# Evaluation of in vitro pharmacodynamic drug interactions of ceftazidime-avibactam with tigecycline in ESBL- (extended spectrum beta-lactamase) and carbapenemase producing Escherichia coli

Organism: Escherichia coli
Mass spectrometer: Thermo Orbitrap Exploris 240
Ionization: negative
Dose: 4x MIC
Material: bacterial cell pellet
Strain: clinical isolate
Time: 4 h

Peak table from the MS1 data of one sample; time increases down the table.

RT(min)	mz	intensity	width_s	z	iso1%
15.05	208.9348	7.3e5	13	-	-
15.05	116.9287	4.9e5	20	-	-
15.05	220.9712	1.7e5	16	-	-
15.05	173.0045	8.8e4	11	-	-
15.07	61.0182	2.1e6	4	-	-
15.07	595.6890	9.3e4	6	-	-
15.08	133.0144	2.0e6	5	-	-
15.08	191.0200	7.4e5	3	-	-
15.08	66.1856	6.6e5	5	-	-
15.09	112.9374	9.9e5	4	-	-
15.09	66.2413	3.5e5	5	-	-
15.09	65.0146	2.7e5	18	-	-
15.09	129.0195	2.4e5	3	-	-
15.11	155.0020	8.3e5	10	-	-
15.11	629.1381	1.4e5	13	2	41
15.11	134.0178	9.6e4	16	-	-
15.11	647.6143	9.4e4	14	2	45
15.12	614.6411	9.5e5	10	-	-
15.12	119.0172	2.4e5	85	1	8
15.12	158.9393	1.5e5	21	-	-
15.13	625.6322	5.8e5	11	2	49
15.13	184.9859	4.7e5	9	1	6
15.13	236.9882	2.3e5	7	-	-
15.13	136.8919	2.0e5	16	-	-
15.13	644.6100	1.3e5	11	-	-
15.13	596.1335	8.6e4	8	-	-
15.14	606.6546	2.3e6	11	2	52
15.14	191.0200	1.2e6	6	1	6
15.14	66.1856	1.1e6	6	-	-
15.14	617.6454	7.5e5	11	1	20
15.14	134.8950	6.0e5	4	-	-
15.14	83.0252	5.6e5	10	-	-
15.14	66.2413	4.9e5	5	-	-
15.14	106.0412	2.1e5	3	-	-
15.14	633.6189	1.2e5	8	2	72
15.15	73.0296	5.2e5	14	-	-
15.15	205.0356	4.8e5	9	1	8
15.15	615.1427	4.5e5	10	2	46
15.15	636.6232	2.8e5	14	2	59
15.15	628.6364	2.6e5	13	-	-
15.15	639.6273	9.7e4	5	2	45
15.16	306.0768	2.8e5	10	-	-
15.16	173.0093	2.5e5	7	1	7
15.16	179.0384	1.9e5	73	-	-
15.17	155.0020	8.0e5	6	-	-
15.17	129.0195	6.5e5	5	1	6
15.17	134.8948	6.3e5	16	-	-
15.17	618.1471	3.3e5	12	1	17
15.17	85.0296	2.9e5	7	-	-
15.19	61.0182	2.1e6	6	-	-
15.19	133.9919	1.0e5	20	-	-
15.20	844.7229	1.3e5	8	2	85
15.20	91.0303	1.0e5	117	-	-
15.25	83.0252	5.3e5	6	-	-
15.25	106.0412	3.0e5	3	-	-
15.27	155.0020	6.8e5	3	-	-
15.27	156.9911	3.6e5	6	-	-
15.28	61.0182	1.9e6	2	-	-
15.29	141.0171	2.1e6	10	-	-
15.29	146.9662	6.9e5	14	-	-
15.31	61.0182	1.9e6	3	-	-
15.37	65.0146	2.0e5	4	-	-
15.39	61.0182	1.9e6	3	-	-
15.39	73.0296	4.4e5	13	-	-
15.41	179.0383	1.5e5	4	-	-
15.42	61.0182	1.9e6	4	-	-
15.42	438.5846	1.2e5	12	2	34
15.46	159.8941	9.6e4	6	-	-
15.47	240.8710	2.3e5	13	-	-
15.47	156.8950	9.9e4	11	-	-
15.48	234.8724	1.4e5	14	-	-
15.49	238.8703	1.5e5	14	-	-
15.49	160.8929	1.1e5	14	-	-
15.50	560.1451	3.9e5	10	2	43
15.50	162.8937	1.9e5	14	-	-
15.50	159.8941	1.1e5	4	-	-
15.50	236.8707	8.9e4	13	-	-
15.51	65.0146	2.6e5	9	-	-
15.51	237.8714	1.5e5	14	-	-
15.52	106.0412	2.9e5	3	-	-
15.57	73.0296	4.5e5	6	-	-
15.60	146.9661	5.0e5	11	-	-
15.60	481.9776	2.3e5	13	-	-
15.64	65.0146	2.3e5	13	-	-
15.64	106.0412	1.9e5	3	-	-
15.65	61.0182	1.8e6	2	-	-
15.66	73.0296	4.4e5	35	-	-
15.69	146.9662	4.2e5	9	-	-
15.69	432.5590	2.7e5	25	2	34
15.70	156.9911	3.6e5	28	-	-
15.71	83.0252	4.0e5	3	-	-
15.72	61.0182	1.9e6	17	-	-
15.74	61.0181	1.9e6	5	-	-
15.75	83.0252	5.1e5	5	-	-
15.76	524.6267	6.9e5	6	2	34
15.76	179.0383	1.7e5	13	-	-
15.76	535.6180	8.5e4	6	2	44
15.77	116.9287	4.2e5	13	-	-
15.80	250.9818	4.7e5	163	-	-
15.80	278.0007	2.5e5	164	-	-
